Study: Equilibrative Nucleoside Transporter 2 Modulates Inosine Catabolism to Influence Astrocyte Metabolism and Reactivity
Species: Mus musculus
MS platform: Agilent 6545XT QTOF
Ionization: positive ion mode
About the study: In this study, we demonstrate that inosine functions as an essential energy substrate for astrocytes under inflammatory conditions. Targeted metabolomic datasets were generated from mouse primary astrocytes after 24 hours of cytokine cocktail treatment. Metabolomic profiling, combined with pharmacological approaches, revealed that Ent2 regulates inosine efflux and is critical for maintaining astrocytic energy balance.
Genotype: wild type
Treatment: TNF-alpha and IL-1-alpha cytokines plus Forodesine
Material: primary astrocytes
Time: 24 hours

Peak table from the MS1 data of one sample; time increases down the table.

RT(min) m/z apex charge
1.19 228.195 5.2e2 -
1.19 135.081 3.6e2 -
1.20 193.123 4.0e2 -
1.21 167.107 1.3e3 -
1.21 59.049 1.2e3 -
1.21 209.154 4.2e2 -
1.21 731.837 3.6e2 -
1.21 421.328 3.1e2 -
1.21 730.876 2.8e2 -
1.22 375.935 8.0e2 -
1.22 109.101 7.5e2 -
1.22 113.060 7.2e2 -
1.22 492.916 6.2e2 -
1.22 728.879 5.7e2 -
1.22 165.091 4.5e2 -
1.22 141.969 4.4e2 -
1.22 724.884 4.0e2 -
1.22 747.811 3.9e2 -
1.22 245.100 3.5e2 -
1.22 135.117 3.5e2 -
1.22 253.178 3.5e2 -
1.22 749.808 3.1e2 -
1.22 141.110 3.0e2 -
1.22 251.186 2.7e2 -
1.23 95.086 1.0e3 -
1.23 181.123 5.8e2 -
1.23 317.174 1.1e3 -
1.23 139.972 9.6e2 -
1.23 726.882 7.4e2 -
1.23 101.040 7.3e2 -
1.23 373.937 6.8e2 -
1.23 139.051 4.8e2 -
1.23 157.943 4.6e2 -
1.23 490.920 4.4e2 -
1.23 277.180 4.0e2 -
1.23 159.059 3.6e2 -
1.23 130.065 3.2e2 -
1.23 396.864 2.6e2 -
1.24 178.158 1.4e3 -
1.24 387.101 1.3e3 -
1.24 83.050 1.3e3 -
1.24 101.060 7.8e2 -
1.24 135.104 6.5e2 -
1.24 169.086 6.5e2 -
1.24 161.107 5.2e2 -
1.24 90.091 4.7e2 -
1.24 206.154 3.9e2 -
1.24 255.195 3.6e2 -
1.24 758.219 3.5e2 -
1.24 489.960 3.3e2 -
1.24 365.034 2.9e2 -
1.25 139.076 1.3e3 -
1.25 288.289 1.2e3 1
1.25 235.019 1.1e3 -
1.25 134.063 8.3e2 -
1.25 84.003 7.4e2 -
1.25 118.013 6.9e2 -
1.25 226.158 6.5e2 -
1.25 153.091 6.0e2 -
1.25 198.127 5.7e2 -
1.25 168.138 5.3e2 -
1.25 149.096 4.9e2 -
1.25 220.170 4.6e2 -
1.25 389.911 4.4e2 -
1.25 205.134 4.3e2 -
1.25 212.164 4.0e2 -
1.25 239.127 3.9e2 -
1.25 369.990 3.8e2 -
1.25 82.998 3.6e2 -
1.25 234.222 3.5e2 -
1.25 684.201 3.4e2 -
1.25 206.190 3.3e2 -
1.25 57.034 2.9e2 -
1.25 175.122 2.6e2 -
1.26 182.154 1.2e3 -
1.26 102.091 1.2e3 -
1.26 248.052 7.4e2 -
1.26 99.044 7.4e2 -
1.26 124.111 7.1e2 -
1.26 346.125 5.9e2 -
1.26 316.321 5.1e2 -
1.26 55.989 4.0e2 -
1.26 172.112 3.9e2 -
1.26 203.977 3.9e2 -
1.26 105.071 3.6e2 -
1.26 228.159 3.3e2 -
1.26 190.124 2.6e2 -
1.27 212.144 1.1e3 -
1.27 101.071 1.1e3 -
1.27 178.122 9.7e2 -
1.27 124.086 8.1e2 -
1.27 140.107 7.8e2 -
1.27 55.054 6.8e2 -
1.27 180.138 6.3e2 -
1.27 109.076 6.1e2 -
1.27 208.169 5.9e2 -
1.27 374.944 5.4e2 -
1.27 226.144 5.3e2 -
1.27 164.107 5.2e2 -
1.27 213.145 5.2e2 -
1.27 240.196 5.1e2 -
1.27 147.092 4.9e2 -
1.27 155.107 4.9e2 -
1.27 166.122 4.7e2 -
1.27 390.920 4.5e2 -
1.27 391.909 4.4e2 -
1.27 210.149 4.2e2 -
1.27 224.201 3.9e2 -
1.27 220.206 3.8e2 -
1.27 178.873 3.0e2 -
1.28 128.107 1.0e3 -
1.28 110.060 1.0e3 -
1.28 214.144 7.8e2 -
1.28 115.076 7.3e2 -
1.28 94.065 7.3e2 -
1.28 236.165 6.7e2 -
1.28 183.102 6.7e2 -
1.28 180.102 6.3e2 -
1.28 141.091 6.3e2 -
1.28 93.070 6.0e2 -
1.28 212.128 5.5e2 -
1.28 176.875 5.4e2 -
1.28 126.091 5.3e2 -
1.28 238.181 4.8e2 -
1.28 172.096 4.3e2 -
1.28 222.149 4.2e2 -
1.28 208.132 3.7e2 -
1.28 210.185 3.4e2 -
1.28 252.160 3.4e2 -
1.28 87.045 1.3e3 -
1.28 247.020 1.2e3 -
1.28 96.068 1.1e3 -
1.28 96.045 9.7e2 -
1.28 130.086 9.0e2 -
1.28 95.060 8.3e2 -
1.28 96.080 7.5e2 -
1.28 265.132 7.1e2 -
1.28 168.103 5.3e2 -
1.28 100.952 5.2e2 -
1.28 166.086 4.7e2 -
1.28 131.071 4.4e2 -
1.28 211.133 4.0e2 -
1.29 249.135 1.3e3 -
1.29 131.027 1.3e3 -
1.29 277.104 1.3e3 -
1.29 208.155 1.2e3 -
1.29 168.065 1.2e3 -
1.29 696.436 1.1e3 -
1.29 255.955 1.1e3 -
1.29 78.034 1.0e3 -
1.29 197.968 1.0e3 -
1.29 336.974 9.8e2 -
1.29 209.163 9.5e2 -
1.29 169.133 8.8e2 -
1.29 115.087 7.5e2 -
1.29 171.988 6.6e2 -
1.29 112.076 6.1e2 -
1.29 98.006 5.9e2 -
1.29 483.024 5.8e2 -
1.29 329.128 5.2e2 -
1.29 135.081 5.1e2 -
1.29 127.086 4.9e2 -
1.29 199.148 4.9e2 -
1.30 82.029 1.3e3 -
1.30 114.058 1.1e3 -
1.30 171.149 1.0e3 -
1.30 299.985 9.2e2 -
1.30 340.258 8.1e2 -
1.30 102.012 7.6e2 -
1.30 398.131 6.7e2 -
1.30 98.060 6.5e2 -
1.31 163.043 1.4e3 -
1.31 110.071 1.3e3 -
1.31 182.190 8.9e2 -
1.31 75.001 7.4e2 -
1.31 272.975 6.4e2 -
1.31 113.071 5.1e2 -
1.31 226.106 3.0e2 -
1.32 453.343 1.3e3 1
1.33 253.202 9.7e2 -
1.33 285.097 7.6e2 -
1.33 100.040 6.7e2 -
1.33 199.054 5.0e2 -
1.33 168.011 4.0e2 -
1.33 227.127 3.5e2 -
1.33 103.955 8.6e2 -
1.33 282.191 6.2e2 -
1.33 157.085 5.2e2 -
1.33 251.125 4.9e2 -
1.33 137.097 4.6e2 -
1.33 105.954 4.0e2 -
1.33 202.106 3.7e2 -
1.33 251.982 3.2e2 -
1.34 132.065 8.7e2 -
1.34 267.146 8.1e2 -
1.34 213.103 5.2e2 -
1.34 124.025 5.1e2 -
1.34 318.939 3.4e2 -
1.35 606.368 4.5e2 -
1.36 562.342 5.6e2 -
